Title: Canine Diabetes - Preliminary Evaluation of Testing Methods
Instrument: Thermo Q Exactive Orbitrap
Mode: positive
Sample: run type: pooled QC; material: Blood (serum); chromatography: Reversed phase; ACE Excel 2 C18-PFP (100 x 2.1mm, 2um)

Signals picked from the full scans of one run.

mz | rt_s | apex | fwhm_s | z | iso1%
216.122 | 486 | 2.6e5 | 2 | - | -
525.287 | 486 | 2.5e5 | 1 | 1 | 25
403.185 | 486 | 1.2e6 | 1 | 1 | 23
225.052 | 486 | 6.7e5 | 2 | 1 | 11
113.035 | 486 | 2.6e5 | 3 | - | -
146.093 | 486 | 6.4e5 | 2 | 1 | 9
79.018 | 486 | 5.3e5 | 8 | - | -
89.507 | 486 | 1.1e6 | 3 | - | -
171.091 | 486 | 5.7e5 | 2 | 1 | 12
173.107 | 486 | 2.7e5 | 2 | - | -
146.059 | 486 | 3.8e5 | 2 | - | -
230.138 | 487 | 2.4e5 | 3 | 1 | 14
207.062 | 487 | 6.7e5 | 2 | 1 | 11
329.156 | 487 | 2.9e5 | 1 | 1 | 17
185.080 | 487 | 1.3e6 | 2 | 1 | 10
231.122 | 487 | 6.2e5 | 2 | 1 | 12
153.044 | 487 | 4.3e5 | 2 | 2 | 15
202.107 | 487 | 3.4e5 | 2 | 1 | 11
167.070 | 487 | 3.4e5 | 2 | 1 | 9
99.014 | 487 | 2.8e5 | 52 | - | -
82.537 | 487 | 4.6e5 | 65 | - | -
139.075 | 487 | 2.7e5 | 2 | - | -
83.517 | 488 | 2.6e5 | 4 | - | -
102.007 | 488 | 2.5e5 | 3 | - | -
82.022 | 488 | 5.7e5 | 6 | - | -
174.148 | 488 | 5.5e5 | 2 | 1 | 9
156.138 | 488 | 4.5e5 | 2 | 1 | 11
171.564 | 488 | 3.8e5 | 2 | 2 | 18
227.127 | 489 | 5.8e5 | 2 | 1 | 13
154.990 | 489 | 4.8e5 | 177 | - | -
245.138 | 489 | 3.6e5 | 2 | 1 | 14
89.507 | 489 | 1.2e6 | 4 | - | -
92.522 | 490 | 5.2e5 | 18 | - | -
211.143 | 490 | 6.9e5 | 2 | 1 | 15
152.070 | 490 | 2.7e5 | 2 | - | -
359.525 | 490 | 4.1e5 | 2 | 3 | 62
195.099 | 491 | 4.8e5 | 2 | 1 | 9
155.106 | 491 | 4.4e5 | 3 | - | -
147.062 | 491 | 3.3e5 | 2 | - | -
137.096 | 491 | 3.1e5 | 2 | 1 | 9
173.117 | 491 | 6.7e5 | 2 | 1 | 11
82.022 | 491 | 5.6e5 | 2 | - | -
190.143 | 491 | 2.9e5 | 2 | - | -
249.243 | 491 | 2.3e5 | 23 | - | -
89.507 | 491 | 1.2e6 | 1 | - | -
150.091 | 491 | 1.6e6 | 2 | 1 | 10
267.120 | 491 | 2.6e5 | 2 | 1 | 18
222.148 | 492 | 7.2e5 | 2 | 1 | 15
564.358 | 492 | 4.6e5 | 2 | 1 | 29
153.044 | 493 | 1.3e6 | 4 | - | -
149.059 | 493 | 5.2e5 | 2 | 1 | 10
207.062 | 493 | 1.4e6 | 2 | 1 | 10
211.144 | 493 | 1.1e6 | 2 | 1 | 12
170.117 | 493 | 1.2e6 | 2 | 1 | 10
188.128 | 493 | 1.2e6 | 2 | 1 | 9
210.110 | 493 | 4.1e5 | 2 | 1 | 11
174.112 | 494 | 1.4e6 | 2 | 1 | 9
147.560 | 494 | 3.0e5 | 2 | - | -
154.567 | 494 | 2.5e5 | 2 | - | -
132.102 | 494 | 2.4e5 | 3 | - | -
291.144 | 494 | 3.0e5 | 2 | 1 | 18
128.107 | 494 | 2.7e5 | 2 | - | -
234.131 | 494 | 1.8e6 | 2 | 1 | 17
89.507 | 494 | 1.3e6 | 6 | - | -
263.138 | 495 | 8.1e5 | 2 | 1 | 14
220.133 | 495 | 2.4e5 | 2 | - | -
175.073 | 495 | 4.6e5 | 3 | 1 | 9
167.070 | 495 | 1.5e6 | 2 | - | -
153.091 | 495 | 1.9e6 | 3 | 1 | 11
230.138 | 495 | 8.2e5 | 3 | - | -
88.076 | 495 | 2.5e5 | 33 | - | -
237.052 | 496 | 4.9e5 | 3 | 1 | 12
160.052 | 496 | 1.1e6 | 2 | 2 | 16
419.167 | 496 | 2.4e5 | 2 | 1 | 27
79.018 | 496 | 4.2e5 | 3 | - | -
153.127 | 497 | 3.6e5 | 2 | 1 | 12
187.096 | 497 | 1.4e6 | 2 | 1 | 13
334.016 | 497 | 3.5e5 | 4 | - | -
102.061 | 497 | 2.5e5 | 19 | - | -
101.023 | 497 | 2.3e5 | 2 | - | -
354.193 | 498 | 1.9e6 | 3 | 3 | 56
147.062 | 498 | 1.6e6 | 2 | - | -
155.106 | 498 | 1.6e6 | 2 | 1 | 10
137.096 | 498 | 1.5e6 | 2 | 1 | 10
163.057 | 498 | 1.5e6 | 2 | 2 | 12
205.107 | 498 | 8.1e5 | 2 | 1 | 11
190.143 | 498 | 5.6e5 | 2 | 1 | 11
227.089 | 498 | 3.6e5 | 2 | 1 | 11
105.091 | 498 | 3.4e5 | 2 | - | -
167.575 | 498 | 3.0e5 | 2 | 2 | 20
119.085 | 498 | 3.0e5 | 2 | 1 | 13
151.549 | 498 | 2.9e5 | 2 | - | -
530.787 | 498 | 2.4e5 | 3 | 2 | 86
147.564 | 498 | 2.4e5 | 2 | - | -
195.099 | 498 | 3.4e5 | 2 | - | -
157.086 | 499 | 2.4e5 | 6 | - | -
89.507 | 500 | 1.3e6 | 2 | - | -
137.132 | 500 | 4.7e5 | 2 | 1 | 13
271.114 | 500 | 3.5e5 | 2 | 1 | 13
89.507 | 500 | 1.3e6 | 3 | - | -
82.022 | 500 | 6.0e5 | 5 | - | -
139.075 | 500 | 3.1e5 | 4 | - | -
143.106 | 500 | 5.2e5 | 2 | 1 | 7
234.131 | 501 | 3.9e5 | 2 | 1 | 16
194.115 | 502 | 7.4e5 | 6 | - | -
209.114 | 502 | 3.2e5 | 3 | - | -
102.006 | 502 | 2.6e5 | 6 | - | -
216.159 | 502 | 1.3e6 | 2 | 1 | 13
153.091 | 502 | 1.1e6 | 2 | 1 | 10
146.054 | 502 | 4.2e5 | 2 | - | -
143.070 | 502 | 3.7e5 | 2 | 1 | 7
276.126 | 502 | 2.4e5 | 2 | 1 | 17
141.044 | 503 | 2.5e5 | 2 | - | -
89.507 | 503 | 1.2e6 | 3 | - | -
264.195 | 503 | 8.3e5 | 2 | 1 | 19
211.143 | 503 | 7.0e5 | 2 | 1 | 9
295.114 | 503 | 5.5e5 | 2 | 1 | 15
140.054 | 503 | 3.3e5 | 2 | - | -
159.101 | 503 | 6.5e5 | 2 | - | -
84.064 | 504 | 6.5e5 | 1 | - | -
79.018 | 504 | 4.3e5 | 4 | - | -
155.055 | 504 | 3.6e5 | 2 | - | -
133.538 | 504 | 1.7e6 | 2 | - | -
218.138 | 504 | 9.5e5 | 3 | - | -
118.065 | 504 | 6.7e5 | 2 | 1 | 5
246.133 | 504 | 5.5e5 | 2 | - | -
227.127 | 504 | 4.6e5 | 2 | 1 | 16
143.045 | 504 | 3.1e5 | 2 | - | -
230.138 | 504 | 2.8e5 | 3 | - | -
417.148 | 505 | 1.3e6 | 2 | 1 | 21
411.131 | 505 | 1.1e6 | 2 | 1 | 16
146.063 | 505 | 1.1e6 | 2 | - | -
216.122 | 505 | 1.0e6 | 2 | 1 | 14
225.052 | 505 | 8.9e5 | 2 | 1 | 11
70.012 | 505 | 7.1e5 | 1 | - | -
172.133 | 505 | 6.0e5 | 11 | 1 | 13
151.549 | 505 | 5.2e5 | 2 | 2 | 14
231.060 | 505 | 5.1e5 | 2 | 1 | 15
79.054 | 505 | 4.1e5 | 2 | - | -
427.103 | 505 | 4.0e5 | 2 | 1 | 19
101.023 | 505 | 3.7e5 | 2 | - | -
395.168 | 505 | 3.5e5 | 2 | 1 | 20
210.112 | 505 | 3.2e5 | 2 | 1 | 24
208.066 | 505 | 2.9e5 | 2 | - | -
198.081 | 505 | 2.6e5 | 2 | 2 | 34
272.087 | 505 | 2.6e5 | 2 | - | -
81.070 | 505 | 1.1e6 | 2 | 1 | 3
282.041 | 505 | 1.1e6 | 2 | 1 | 13
162.038 | 505 | 1.0e6 | 2 | 2 | 19
95.085 | 505 | 8.8e5 | 2 | 1 | 4
205.097 | 505 | 7.9e5 | 3 | - | -
273.166 | 505 | 3.8e5 | 4 | 1 | 10
251.185 | 505 | 3.1e5 | 4 | - | -
145.046 | 505 | 2.9e5 | 3 | - | -
266.069 | 505 | 1.3e6 | 3 | 1 | 15
143.106 | 505 | 1.1e6 | 2 | 1 | 11
156.048 | 505 | 5.2e5 | 2 | 2 | 18
74.060 | 505 | 4.8e5 | 66 | - | -
146.564 | 505 | 2.6e5 | 2 | - | -
201.112 | 505 | 8.3e5 | 2 | 1 | 13
219.122 | 505 | 7.2e5 | 2 | 1 | 13
125.096 | 505 | 5.1e5 | 2 | 1 | 7
183.101 | 505 | 3.9e5 | 2 | 1 | 15
241.104 | 505 | 3.2e5 | 2 | - | -
167.106 | 506 | 2.8e5 | 2 | - | -
279.170 | 506 | 3.8e5 | 2 | 1 | 18
271.114 | 506 | 3.0e5 | 2 | - | -
145.122 | 507 | 7.5e5 | 2 | 1 | 9
133.065 | 507 | 3.4e5 | 2 | - | -
194.115 | 507 | 6.7e5 | 4 | 1 | 11
79.018 | 507 | 3.7e5 | 3 | - | -
215.127 | 507 | 1.6e6 | 2 | 1 | 12
184.133 | 507 | 7.4e5 | 2 | 1 | 10
224.125 | 507 | 4.4e5 | 2 | 1 | 10
156.559 | 507 | 4.2e5 | 2 | 2 | 16
197.117 | 507 | 4.0e5 | 2 | 1 | 15
168.067 | 507 | 2.5e5 | 2 | 2 | 20
233.138 | 508 | 6.0e5 | 2 | 1 | 12
82.022 | 508 | 5.9e5 | 3 | - | -
177.072 | 508 | 3.6e5 | 2 | 2 | 19
255.120 | 508 | 2.6e5 | 2 | 1 | 17
357.235 | 508 | 2.4e5 | 2 | 2 | 29
89.507 | 508 | 1.3e6 | 5 | - | -
207.159 | 509 | 2.5e5 | 8 | - | -
141.062 | 510 | 1.3e6 | 2 | - | -
82.022 | 510 | 5.0e5 | 1 | - | -
152.570 | 510 | 3.3e5 | 2 | 2 | 14
97.101 | 510 | 2.8e5 | 2 | - | -
459.255 | 510 | 2.4e5 | 5 | 1 | 28
161.117 | 510 | 5.2e5 | 2 | 1 | 9
161.575 | 510 | 3.3e5 | 2 | - | -
240.090 | 510 | 2.4e5 | 2 | - | -
129.007 | 510 | 8.1e5 | 2 | - | -
256.078 | 510 | 2.7e5 | 2 | 1 | 26
138.013 | 511 | 1.2e6 | 2 | - | -
116.034 | 511 | 8.1e5 | 2 | 1 | 5
132.029 | 511 | 7.8e5 | 2 | 1 | 5
88.039 | 511 | 6.8e5 | 2 | - | -
150.023 | 511 | 6.5e5 | 2 | 2 | 13
160.024 | 511 | 5.7e5 | 2 | 1 | 6
